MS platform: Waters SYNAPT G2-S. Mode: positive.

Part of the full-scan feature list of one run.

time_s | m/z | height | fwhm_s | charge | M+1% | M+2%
32 | 522.595 | 1.4e4 | 3 | - | - | -
32 | 317.099 | 1.0e4 | 5 | - | - | -
32 | 1101.724 | 9.1e3 | 3 | 1 | 54 | -
32 | 1189.778 | 8.6e3 | 3 | - | - | -
32 | 570.596 | 8.4e3 | 3 | - | - | -
32 | 358.367 | 7.9e3 | 5 | - | - | -
32 | 243.084 | 7.2e3 | 8 | - | - | -
32 | 1089.574 | 6.8e3 | 5 | - | - | -
33 | 332.331 | 2.6e6 | 4 | 1 | 23 | 3
33 | 360.362 | 1.0e6 | 4 | 1 | 26 | 3
33 | 798.538 | 6.0e5 | 3 | 1 | 45 | 19
33 | 304.300 | 3.7e5 | 4 | 1 | 22 | 2
33 | 760.582 | 2.6e5 | 3 | 1 | 44 | -
33 | 770.507 | 2.1e5 | 3 | 1 | 45 | -
33 | 824.553 | 1.8e5 | 4 | 1 | 47 | -
33 | 796.522 | 1.6e5 | 3 | 1 | 44 | -
33 | 782.563 | 1.4e5 | 3 | 1 | 44 | 45
33 | 826.566 | 1.1e5 | 4 | 1 | 42 | 18
33 | 732.551 | 9.0e4 | 3 | 1 | 46 | 27
33 | 786.596 | 8.4e4 | 4 | 1 | 49 | -
33 | 171.063 | 8.3e4 | 8 | 1 | 7 | -
33 | 822.536 | 7.2e4 | 4 | - | - | -
33 | 758.565 | 6.9e4 | 4 | - | - | -
33 | 368.424 | 6.8e4 | 4 | 1 | 27 | -
33 | 820.522 | 6.0e4 | 7 | - | - | -
33 | 808.578 | 5.4e4 | 5 | - | - | -
33 | 240.269 | 4.7e4 | 3 | 1 | 18 | -
33 | 846.537 | 4.2e4 | 5 | 1 | 48 | -
33 | 848.551 | 4.1e4 | 3 | - | - | -
33 | 754.532 | 4.0e4 | 4 | 1 | 47 | -
33 | 780.547 | 3.6e4 | 4 | - | - | -
33 | 668.615 | 2.1e4 | 4 | - | - | -
33 | 268.300 | 2.0e4 | 3 | - | - | -
33 | 762.479 | 2.0e4 | 3 | - | - | -
33 | 326.377 | 1.9e4 | 3 | - | - | -
33 | 745.496 | 1.8e4 | 5 | - | - | -
33 | 790.514 | 1.7e4 | 5 | - | - | -
33 | 739.464 | 1.6e4 | 4 | - | - | -
33 | 388.393 | 1.5e4 | 4 | 1 | 31 | -
33 | 340.393 | 1.2e4 | 3 | - | - | -
33 | 694.631 | 1.2e4 | 4 | - | - | -
33 | 478.326 | 1.2e4 | 5 | - | - | -
33 | 158.082 | 1.0e4 | 8 | - | - | -
33 | 813.556 | 9.7e3 | 4 | - | - | -
33 | 212.238 | 7.3e3 | 3 | - | - | -
33 | 757.543 | 7.0e3 | 6 | - | - | -
33 | 128.071 | 7.0e3 | 9 | - | - | -
34 | 245.100 | 1.7e5 | 10 | 1 | 9 | -
34 | 261.073 | 9.2e4 | 13 | 1 | 10 | -
34 | 806.505 | 2.6e4 | 6 | - | - | -
34 | 402.356 | 1.4e4 | 8 | 1 | 27 | -
34 | 217.105 | 1.1e4 | 4 | - | - | -
34 | 321.130 | 1.1e4 | 9 | - | - | -
34 | 365.156 | 1.0e4 | 6 | - | - | -
34 | 409.182 | 9.7e3 | 6 | - | - | -
34 | 497.234 | 9.0e3 | 3 | - | - | -
34 | 453.207 | 8.3e3 | 5 | - | - | -
34 | 541.260 | 8.2e3 | 3 | - | - | -
34 | 740.504 | 7.6e3 | 6 | - | - | -
35 | 851.637 | 4.7e4 | 6 | 1 | 54 | -
35 | 813.680 | 1.7e4 | 3 | 1 | 56 | -
35 | 173.079 | 1.6e4 | 11 | - | - | -
36 | 853.651 | 4.6e4 | 7 | 1 | 48 | -
37 | 741.528 | 1.3e5 | 4 | 1 | 44 | 22
37 | 703.572 | 3.7e4 | 3 | 1 | 42 | -
37 | 725.553 | 2.2e4 | 4 | - | - | -
37 | 427.792 | 7.4e3 | 3 | - | - | -
38 | 268.999 | 2.2e4 | 12 | 1 | 10 | 17
39 | 381.250 | 8.2e3 | 8 | - | - | -
40 | 279.085 | 4.4e4 | 16 | 1 | 12 | 8
40 | 263.110 | 3.7e4 | 11 | 1 | 10 | -
40 | 344.093 | 9.7e3 | 13 | - | - | -
41 | 223.049 | 1.4e4 | 8 | - | - | -
41 | 277.068 | 1.4e4 | 9 | - | - | -
41 | 560.309 | 9.9e3 | 5 | 1 | 31 | -
43 | 136.049 | 4.6e4 | 12 | 1 | 5 | -
43 | 534.293 | 1.6e4 | 5 | 1 | 29 | -
43 | 304.081 | 8.5e3 | 11 | - | - | -
43 | 605.547 | 6.8e3 | 8 | 1 | 52 | -
44 | 244.060 | 6.3e4 | 10 | 1 | 7 | -
44 | 963.473 | 1.6e4 | 7 | 1 | 52 | -
44 | 170.024 | 1.3e4 | 12 | - | - | -
44 | 627.532 | 8.9e3 | 7 | 1 | 47 | -
44 | 422.595 | 7.8e3 | 11 | 2 | 47 | -
44 | 1038.565 | 7.8e3 | 7 | - | - | -
45 | 283.044 | 2.0e4 | 13 | 1 | 12 | 41
45 | 198.019 | 1.8e4 | 12 | - | - | -
45 | 866.464 | 7.5e3 | 7 | 1 | 39 | -
46 | 212.034 | 1.5e5 | 12 | 1 | 7 | 1
46 | 325.093 | 7.6e4 | 9 | 1 | 13 | 2
46 | 133.040 | 5.9e4 | 8 | - | - | -
46 | 152.014 | 5.8e4 | 10 | 1 | 5 | 2
46 | 189.569 | 4.6e4 | 8 | 2 | 16 | -
46 | 303.035 | 1.4e4 | 13 | 1 | 12 | 13
46 | 311.077 | 1.3e4 | 11 | 1 | 10 | -
47 | 265.072 | 6.9e5 | 9 | 1 | 9 | 1
47 | 378.130 | 3.6e4 | 9 | 1 | 16 | -
47 | 289.046 | 1.6e4 | 16 | - | - | -
47 | 142.045 | 1.4e4 | 9 | - | - | -
47 | 269.065 | 1.2e4 | 9 | 1 | 12 | -
